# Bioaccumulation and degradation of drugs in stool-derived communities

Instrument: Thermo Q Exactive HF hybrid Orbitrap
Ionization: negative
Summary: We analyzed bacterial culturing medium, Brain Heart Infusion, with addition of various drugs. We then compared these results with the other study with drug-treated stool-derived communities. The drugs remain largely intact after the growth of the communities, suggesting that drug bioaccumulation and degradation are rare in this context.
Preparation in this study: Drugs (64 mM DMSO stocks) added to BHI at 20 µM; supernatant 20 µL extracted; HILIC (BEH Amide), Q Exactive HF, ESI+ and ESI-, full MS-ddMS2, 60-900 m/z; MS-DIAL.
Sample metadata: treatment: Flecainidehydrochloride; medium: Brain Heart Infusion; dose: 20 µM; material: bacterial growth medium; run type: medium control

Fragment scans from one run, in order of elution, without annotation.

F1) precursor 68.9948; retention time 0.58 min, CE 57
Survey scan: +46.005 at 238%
Peak m/z Int.
1 59.8209 47
2 62.2829 46
3 68.9949 999

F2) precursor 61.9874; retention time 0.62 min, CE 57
Peak m/z Int.
1 61.9874 999

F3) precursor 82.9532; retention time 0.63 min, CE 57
Peak m/z Int.
1 66.9583 119
2 82.9532 999

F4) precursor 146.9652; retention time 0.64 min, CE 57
Peak m/z Int.
1 54.8916 33
2 61.9874 999
3 66.0733 27
4 87.9242 119
5 91.9498 28
6 102.9480 205
7 123.9455 92

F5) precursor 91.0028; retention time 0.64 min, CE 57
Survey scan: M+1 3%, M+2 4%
Peak m/z Int.
1 55.7831 999
2 59.2125 767
3 72.1625 860

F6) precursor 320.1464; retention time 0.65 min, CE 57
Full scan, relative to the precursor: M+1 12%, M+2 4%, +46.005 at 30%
Peak m/z Int.
1 61.9874 999
2 79.8783 47
3 94.0922 45
4 96.0479 49
5 132.9908 43
6 208.0112 46
7 214.1409 43
8 257.1519 64
9 293.0774 46

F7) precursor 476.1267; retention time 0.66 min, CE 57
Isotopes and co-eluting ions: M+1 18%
Peak m/z Int.
1 61.9873 999
2 102.9236 210
3 152.8960 190
4 262.0050 173

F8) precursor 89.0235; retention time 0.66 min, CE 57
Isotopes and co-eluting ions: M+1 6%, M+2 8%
Peak m/z Int.
1 51.7175 158
2 89.0235 999

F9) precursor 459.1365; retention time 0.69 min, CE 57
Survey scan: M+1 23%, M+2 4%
Peak m/z Int.
1 57.5105 923
2 75.8211 999
3 150.0218 931
4 178.7695 982

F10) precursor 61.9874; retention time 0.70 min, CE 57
Peak m/z Int.
1 61.9874 999

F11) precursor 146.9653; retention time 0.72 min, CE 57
Peak m/z Int.
1 58.9442 24
2 61.9874 999
3 68.9953 26
4 87.9245 67
5 102.9480 105
6 123.9462 43

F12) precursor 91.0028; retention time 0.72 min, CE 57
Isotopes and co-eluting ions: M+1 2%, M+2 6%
Peak m/z Int.
1 65.9283 999
2 78.2675 720

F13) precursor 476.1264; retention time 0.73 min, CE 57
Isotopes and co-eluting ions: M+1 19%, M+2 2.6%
Peak m/z Int.
1 61.9874 999
2 110.9055 38
3 121.0071 40
4 167.9908 41

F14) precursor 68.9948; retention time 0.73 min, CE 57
Peak m/z Int.
1 64.0246 25
2 68.9948 999

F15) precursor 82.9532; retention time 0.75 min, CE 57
Peak m/z Int.
1 56.9010 6
2 66.9582 110
3 82.9532 999

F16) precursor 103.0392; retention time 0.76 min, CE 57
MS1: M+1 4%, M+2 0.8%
Peak m/z Int.
1 57.0337 735
2 103.0392 999

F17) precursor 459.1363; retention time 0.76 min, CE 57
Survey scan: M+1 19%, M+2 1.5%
Peak m/z Int.
1 84.0078 999
2 90.9735 797
3 133.8798 689
4 278.2321 726
5 371.1710 947

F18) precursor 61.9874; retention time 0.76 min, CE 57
Peak m/z Int.
1 61.9874 999

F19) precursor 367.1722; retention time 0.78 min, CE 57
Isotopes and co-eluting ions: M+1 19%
Peak m/z Int.
1 59.3551 211
2 95.5312 250
3 172.7663 236
4 183.0820 999
5 223.9911 227
6 309.1212 211

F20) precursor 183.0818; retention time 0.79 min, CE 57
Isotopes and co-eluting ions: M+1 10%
Peak m/z Int.
1 139.0917 850
2 183.0818 999

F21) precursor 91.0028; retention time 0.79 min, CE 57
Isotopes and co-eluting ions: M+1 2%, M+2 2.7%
Peak m/z Int.
1 56.1276 764
2 66.2099 999
3 82.6499 779

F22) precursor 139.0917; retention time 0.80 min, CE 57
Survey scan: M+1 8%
Peak m/z Int.
1 51.7832 122
2 63.0064 153
3 82.6157 133
4 113.3559 127
5 139.0916 999

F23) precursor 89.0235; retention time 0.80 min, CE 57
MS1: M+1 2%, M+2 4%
Peak m/z Int.
1 59.0129 999
2 89.0232 410

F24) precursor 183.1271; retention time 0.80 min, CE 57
Peak m/z Int.
1 136.0701 23
2 139.0917 999
3 139.1237 24

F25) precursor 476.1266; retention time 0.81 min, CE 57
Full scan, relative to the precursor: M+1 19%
Peak m/z Int.
1 56.6223 160
2 61.9874 999
3 65.4005 165
4 78.0402 156
5 79.1896 138
6 103.5592 146
7 140.1993 173
8 444.3394 171

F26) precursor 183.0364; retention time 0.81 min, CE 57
Peak m/z Int.
1 139.0629 20
2 139.0917 999

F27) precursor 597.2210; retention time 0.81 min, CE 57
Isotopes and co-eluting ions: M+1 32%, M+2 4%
Peak m/z Int.
1 54.0620 372
2 137.9033 343
3 159.9627 427
4 183.0812 999
5 221.9969 373
6 342.2230 445

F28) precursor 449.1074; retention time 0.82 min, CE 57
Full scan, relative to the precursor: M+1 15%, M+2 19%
Peak m/z Int.
1 84.0134 999
2 133.1012 799
3 202.7891 852
4 442.7895 816

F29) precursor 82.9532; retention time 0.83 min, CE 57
Peak m/z Int.
1 66.9583 117
2 82.9532 999

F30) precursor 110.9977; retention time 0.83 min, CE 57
Peak m/z Int.
1 53.2924 983
2 79.2575 983
3 109.3159 999

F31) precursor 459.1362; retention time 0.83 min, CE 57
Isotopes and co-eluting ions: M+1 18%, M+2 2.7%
Peak m/z Int.
1 57.9232 621
2 74.6363 759
3 104.9439 740
4 139.3722 678
5 255.6640 745
6 270.1009 999

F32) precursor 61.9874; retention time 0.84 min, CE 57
Peak m/z Int.
1 61.9874 999

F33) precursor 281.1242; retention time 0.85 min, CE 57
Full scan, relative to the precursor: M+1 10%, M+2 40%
Peak m/z Int.
1 81.8902 867
2 86.0266 796
3 104.9432 999
4 122.1441 872
5 153.2007 965

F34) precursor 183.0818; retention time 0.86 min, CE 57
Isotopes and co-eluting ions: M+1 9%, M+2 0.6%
Peak m/z Int.
1 50.2507 34
2 74.5191 34
3 78.6323 33
4 139.0917 812
5 183.0818 999

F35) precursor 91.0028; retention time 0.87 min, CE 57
Peak m/z Int.
1 63.9060 883
2 66.0627 937
3 79.9575 999

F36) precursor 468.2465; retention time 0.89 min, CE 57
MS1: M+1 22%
Peak m/z Int.
1 50.5350 846
2 62.8778 801
3 66.2389 859
4 76.2238 906
5 100.4877 907
6 124.7740 872
7 133.3539 903
8 159.5682 909
9 179.6999 933
10 244.8380 935
11 255.9400 999
12 449.2675 971

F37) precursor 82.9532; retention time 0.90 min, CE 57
Peak m/z Int.
1 66.9582 112
2 82.9532 999

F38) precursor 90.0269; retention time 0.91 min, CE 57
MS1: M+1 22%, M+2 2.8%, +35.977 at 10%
Peak m/z Int.
1 79.4958 54
2 80.2657 58
3 90.0269 999

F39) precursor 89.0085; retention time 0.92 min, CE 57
Peak m/z Int.
1 71.0129 999
2 74.9180 469
3 87.0077 805

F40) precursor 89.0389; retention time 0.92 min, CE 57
Peak m/z Int.
1 55.0489 233
2 71.0128 999
3 87.0077 482

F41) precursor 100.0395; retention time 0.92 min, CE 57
Peak m/z Int.
1 72.0446 465
2 100.0396 999

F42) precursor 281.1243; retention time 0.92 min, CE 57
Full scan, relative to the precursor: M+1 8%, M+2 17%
Peak m/z Int.
1 53.5732 170
2 61.9874 999
3 68.7211 210
4 69.8637 190
5 132.6982 191
6 145.6490 192
7 231.8756 190

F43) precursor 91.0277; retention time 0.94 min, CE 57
Peak m/z Int.
1 54.9785 65
2 58.1607 58
3 65.0860 62
4 84.1970 59
5 91.0277 999

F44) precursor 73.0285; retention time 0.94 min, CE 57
Peak m/z Int.
1 72.9919 33
2 73.0286 999

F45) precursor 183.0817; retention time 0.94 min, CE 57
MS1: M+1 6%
Peak m/z Int.
1 52.9030 63
2 68.9946 97
3 84.9141 61
4 112.9843 95
5 114.0889 61
6 139.0918 869
7 162.9995 74
8 183.0820 999

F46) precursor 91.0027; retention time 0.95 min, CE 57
Peak m/z Int.
1 63.5504 962
2 69.3227 999
3 74.9205 916

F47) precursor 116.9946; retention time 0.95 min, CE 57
Peak m/z Int.
1 73.0286 999
2 99.0079 113

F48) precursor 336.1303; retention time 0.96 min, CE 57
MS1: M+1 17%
Peak m/z Int.
1 64.9687 271
2 73.0285 768
3 75.9299 229
4 117.0188 999
5 119.8713 241
6 174.8597 272
7 176.9769 230

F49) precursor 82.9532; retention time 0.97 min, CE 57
Peak m/z Int.
1 66.9583 109
2 82.9532 999

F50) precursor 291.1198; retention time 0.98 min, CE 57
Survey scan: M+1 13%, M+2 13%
Peak m/z Int.
1 73.0284 757
2 79.9564 770
3 117.0186 999
4 247.1069 393

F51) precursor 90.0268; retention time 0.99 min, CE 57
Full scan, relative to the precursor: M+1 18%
Peak m/z Int.
1 65.4320 31
2 73.8154 32
3 80.4642 31
4 90.0269 999
